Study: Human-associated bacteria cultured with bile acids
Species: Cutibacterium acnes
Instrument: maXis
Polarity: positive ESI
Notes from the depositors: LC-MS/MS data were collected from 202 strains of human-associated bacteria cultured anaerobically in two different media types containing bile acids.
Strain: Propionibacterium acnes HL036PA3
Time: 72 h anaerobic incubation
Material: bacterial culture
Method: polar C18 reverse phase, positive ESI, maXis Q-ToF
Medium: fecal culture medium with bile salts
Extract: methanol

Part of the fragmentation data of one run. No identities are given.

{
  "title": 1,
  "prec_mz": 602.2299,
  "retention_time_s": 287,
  "Mz": [200.9524, 241.0215, 256.8455, 268.9908, 372.7437, 382.1101, 397.1603, 410.0723, 413.1906, 426.2764, 457.9399, 483.2053, 486.2599, 486.9908, 497.0120, 502.2351, 512.8212, 514.2686, 523.1906, 541.3091, 544.2719, 545.2632, 554.3560, 566.1864, 576.2231, 578.2462, 578.2747, 588.2264],
  "abundance": [9, 8, 7, 7, 7, 6, 6, 10, 7, 5, 5, 5, 4, 4, 8, 8, 6, 5, 6, 8, 100, 22, 5, 8, 5, 10, 11, 7]
}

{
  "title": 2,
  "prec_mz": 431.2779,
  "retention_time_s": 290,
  "Mz": [84.0789, 120.9864, 140.0691, 145.0293, 157.0271, 175.0341, 189.1204, 210.9282, 224.0505, 226.9482, 247.0014, 250.9714, 261.0968, 262.0998, 284.1215, 296.8913, 303.1261, 329.2258, 330.9380, 331.2138, 338.3144, 341.2209, 357.2155, 362.8349, 371.8395, 373.1967, 429.2639, 431.2773],
  "abundance": [3, 3, 2, 3, 2, 4, 3, 2, 3, 3, 2, 3, 3, 3, 3, 2, 3, 3, 2, 2, 4, 3, 3, 2, 2, 3, 20, 100]
}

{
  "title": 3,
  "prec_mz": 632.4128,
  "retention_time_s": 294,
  "Mz": [245.1580, 337.2478, 355.2634, 356.2675, 357.2684, 373.2728, 374.2753, 410.2599, 429.2309, 431.2774, 432.2820, 447.2423, 448.2411, 465.2537, 466.2585, 467.2558, 483.2638],
  "abundance": [4, 4, 100, 33, 4, 20, 6, 4, 4, 24, 5, 19, 5, 31, 6, 3, 10]
}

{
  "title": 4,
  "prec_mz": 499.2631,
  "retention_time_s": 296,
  "Mz": [355.2634, 359.2445, 409.1839, 453.2593, 454.2610, 455.2628, 471.2650, 472.2711],
  "abundance": [4, 3, 4, 100, 13, 8, 10, 3]
}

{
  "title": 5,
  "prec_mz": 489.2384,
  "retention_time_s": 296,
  "Mz": [80.9474, 131.0891, 133.0716, 179.0356, 199.0533, 263.1857, 331.0202, 355.2560, 366.1454, 373.2614, 393.2175, 397.1602, 411.2107, 412.2814, 421.2818, 429.2395, 431.2716, 432.2756, 433.2422, 447.2454, 447.7387, 448.2415, 453.2560, 454.2650, 456.7394, 457.2490, 465.2524, 466.2545],
  "abundance": [71, 9, 8, 8, 9, 8, 8, 13, 8, 8, 15, 8, 9, 8, 8, 17, 50, 31, 26, 35, 9, 11, 42, 13, 8, 8, 100, 18]
}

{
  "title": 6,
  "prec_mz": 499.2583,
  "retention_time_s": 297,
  "Mz": [117.1030, 175.1464, 183.1214, 213.1615, 269.0424, 282.9291, 292.1225, 314.1226, 331.1583, 355.2642, 361.1330, 365.1696, 383.1645, 407.1898, 411.7181, 435.2467, 445.2302, 446.2183, 447.1546, 447.2308, 453.2001, 453.2567, 454.2622, 455.2669, 456.2498, 469.2516, 471.2644, 481.1461],
  "abundance": [3, 5, 3, 3, 3, 4, 4, 5, 3, 4, 3, 3, 4, 4, 5, 9, 5, 5, 3, 11, 5, 100, 37, 7, 5, 4, 10, 6]
}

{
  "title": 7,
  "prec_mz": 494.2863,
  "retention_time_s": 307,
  "Mz": [82.9446, 90.9743, 116.9954, 188.9119, 226.9505, 240.9069, 241.1601, 288.9192, 290.9132, 294.9788, 335.8302, 345.2052, 374.9184, 408.2445, 428.2658, 447.2439, 467.2531, 483.2397, 483.2672, 494.2896],
  "abundance": [4, 18, 7, 5, 5, 8, 8, 8, 5, 7, 11, 5, 6, 8, 10, 13, 5, 6, 9, 100]
}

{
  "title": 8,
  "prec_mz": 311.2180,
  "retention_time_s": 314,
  "Mz": [80.9455, 83.0852, 94.0740, 99.0821, 111.1168, 118.9922, 119.0836, 119.9990, 138.9049, 140.0427, 150.0887, 164.9244, 184.8905, 193.0228, 203.0656, 209.1185, 231.0333, 309.1252, 311.2164],
  "abundance": [5, 5, 8, 9, 5, 9, 7, 6, 5, 8, 6, 8, 6, 8, 7, 13, 8, 11, 100]
}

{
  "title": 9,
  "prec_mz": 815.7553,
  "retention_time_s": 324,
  "Mz": [105.0520, 184.0726, 185.0831, 192.0645, 218.9163, 226.9524, 248.9792, 249.1033, 254.8249, 262.8727, 324.8745, 343.1734, 404.8592, 421.2831, 422.7719, 426.9163, 444.8750, 447.8001, 506.2961, 569.3101, 598.3310, 614.8377, 643.7567, 653.3264, 656.1146, 711.8917, 750.3871, 752.4823],
  "abundance": [11, 100, 12, 10, 10, 9, 9, 10, 11, 9, 9, 11, 8, 12, 11, 10, 15, 9, 10, 12, 9, 15, 9, 9, 9, 10, 11, 12]
}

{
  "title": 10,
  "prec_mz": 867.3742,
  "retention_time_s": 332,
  "Mz": [302.1078, 453.1680, 454.1721, 455.1674],
  "abundance": [3, 100, 24, 12]
}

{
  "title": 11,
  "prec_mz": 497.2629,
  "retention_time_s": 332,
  "Mz": [83.0594, 84.0596, 124.9923, 158.9572, 161.0140, 182.9089, 185.0089, 205.0559, 229.0567, 251.0529, 276.0162, 277.0861, 304.1243, 305.0776, 314.9259, 327.1980, 338.8914, 363.0387, 381.9072, 390.9508, 393.0353, 437.1930, 438.1904, 457.2496, 464.3030, 467.2463, 490.1932],
  "abundance": [29, 6, 12, 4, 5, 4, 3, 4, 4, 6, 7, 9, 4, 4, 4, 5, 3, 3, 5, 4, 5, 100, 16, 4, 4, 3, 4]
}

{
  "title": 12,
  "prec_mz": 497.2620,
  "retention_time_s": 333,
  "Mz": [83.0606, 128.9519, 128.9826, 140.0693, 158.9598, 189.9852, 203.0223, 226.9492, 233.0515, 243.9253, 253.0635, 254.8095, 259.1255, 270.0757, 277.0710, 281.8878, 283.0410, 322.9888, 354.9438, 359.2125, 386.8470, 401.9961, 432.9818, 437.1961, 438.1987, 439.2017, 453.1608, 495.2923],
  "abundance": [53, 8, 7, 7, 6, 8, 12, 13, 8, 9, 8, 9, 7, 6, 7, 10, 13, 10, 8, 7, 10, 7, 9, 100, 32, 11, 15, 7]
}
